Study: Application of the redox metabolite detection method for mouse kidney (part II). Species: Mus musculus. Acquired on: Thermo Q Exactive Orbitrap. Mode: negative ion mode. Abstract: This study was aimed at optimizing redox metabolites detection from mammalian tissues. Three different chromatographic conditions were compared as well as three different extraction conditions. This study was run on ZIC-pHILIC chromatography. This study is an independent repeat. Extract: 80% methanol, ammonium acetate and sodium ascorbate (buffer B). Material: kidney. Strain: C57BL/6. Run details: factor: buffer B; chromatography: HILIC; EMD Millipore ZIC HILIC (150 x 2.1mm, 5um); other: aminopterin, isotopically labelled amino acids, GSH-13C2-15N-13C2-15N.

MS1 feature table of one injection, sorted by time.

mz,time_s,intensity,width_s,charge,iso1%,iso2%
152.986,712,1.1e5,9,-,-,-
272.089,712,1.0e5,5,-,-,-
565.050,712,1.0e5,4,-,-,-
200.986,712,8.9e4,33,-,-,-
239.017,712,8.8e4,7,-,-,-
256.095,712,7.8e4,4,-,-,-
304.061,712,7.5e4,12,-,-,-
152.918,712,7.5e4,20,-,-,-
270.925,713,2.0e5,11,-,-,-
669.062,713,1.1e5,15,-,-,-
370.970,713,9.6e4,9,-,-,-
216.910,714,6.3e5,15,-,-,-
194.928,714,6.3e5,11,-,-,-
118.942,714,5.6e5,17,-,-,-
174.938,714,5.4e5,13,-,-,-
194.937,714,2.7e5,15,-,-,-
98.956,714,2.6e5,15,-,-,-
252.915,714,2.6e5,12,-,-,-
361.042,714,2.2e5,11,-,-,-
174.041,714,1.1e5,13,-,-,-
218.944,714,1.1e5,11,-,-,-
348.903,714,9.1e4,11,-,-,-
173.009,716,4.6e5,15,1,8,-
78.959,716,2.8e5,9,-,-,-
189.041,716,1.6e5,15,-,-,-
555.128,716,1.2e5,14,-,-,-
232.884,716,9.3e4,12,-,-,-
276.558,717,1.3e5,13,2,19,-
111.009,718,4.8e5,17,1,9,-
216.919,718,1.5e5,22,-,-,-
372.971,718,1.5e5,9,-,-,-
158.935,718,1.4e5,22,-,-,-
336.016,718,9.4e4,15,-,-,-
224.906,718,7.2e4,13,-,-,-
554.125,720,5.0e5,16,-,-,-
294.994,720,3.4e5,11,-,-,-
443.021,720,1.2e5,15,-,-,-
464.000,720,7.1e4,15,-,-,-
363.035,720,7.0e4,11,-,-,-
238.901,720,6.9e4,11,-,-,-
131.035,723,1.9e5,22,-,-,-
302.065,723,1.7e5,13,1,4,-
175.017,723,1.5e5,11,-,-,-
216.929,723,8.5e4,52,-,-,-
325.083,723,6.7e4,12,-,-,-
338.989,727,2.1e5,16,-,-,-
175.018,727,1.7e5,13,-,-,-
158.944,727,1.7e5,17,-,-,-
244.906,727,1.1e5,4,-,-,-
197.007,727,7.0e4,11,-,-,-
153.997,729,2.1e5,24,-,-,-
638.033,729,8.3e4,13,1,27,-
286.919,729,7.7e4,21,-,-,-
116.960,731,4.5e5,13,-,-,-
160.950,731,1.1e5,15,-,-,-
286.060,731,1.0e5,9,-,-,-
145.062,731,7.8e4,17,-,-,-
604.071,733,3.1e5,13,1,17,-
230.530,733,2.3e5,12,-,-,-
462.067,733,1.9e5,12,1,17,-
72.970,733,8.3e4,13,-,-,-
357.083,733,6.8e4,17,-,-,-
413.205,736,9.5e4,14,1,22,-
307.151,736,8.2e4,31,-,-,-
478.088,738,3.4e5,13,1,15,-
409.174,738,1.2e5,15,1,25,-
641.146,738,1.1e5,13,1,31,-
369.000,738,7.9e4,16,-,-,-
116.929,740,4.0e5,28,-,-,-
96.977,740,1.9e5,15,-,-,-
253.061,740,7.6e4,12,-,-,-
319.567,740,6.6e4,12,-,-,-
640.143,741,4.8e5,13,-,-,-
122.968,742,2.8e5,41,-,-,-
158.944,742,1.7e5,135,-,-,-
427.184,743,1.9e5,15,1,20,-
740.191,744,2.1e5,13,1,31,17
369.591,744,1.5e5,12,2,29,-
161.009,744,1.3e5,17,-,-,-
265.148,744,1.3e5,115,-,-,-
625.189,746,2.5e5,13,-,-,-
117.019,747,4.7e5,13,1,6,-
90.971,749,5.1e5,24,-,-,-
78.959,751,1.5e5,20,-,-,-
264.952,751,7.2e4,58,-,-,-
145.014,751,7.0e4,126,-,-,-
258.891,753,7.9e4,45,-,-,-
235.954,755,1.1e5,83,-,-,-
85.030,757,3.7e5,11,-,-,-
116.929,760,5.5e5,24,-,-,-
304.061,762,1.3e5,15,-,-,-
261.007,762,1.0e5,21,1,13,-
111.020,764,7.2e4,17,-,-,-
116.983,764,7.0e4,20,-,-,-
601.010,766,5.9e5,14,1,16,-
90.971,766,5.0e5,9,-,-,-
622.994,766,3.3e5,13,1,15,8
289.010,766,2.9e5,15,2,20,-
402.996,766,2.1e5,14,1,12,-
113.024,766,1.3e5,22,-,-,-
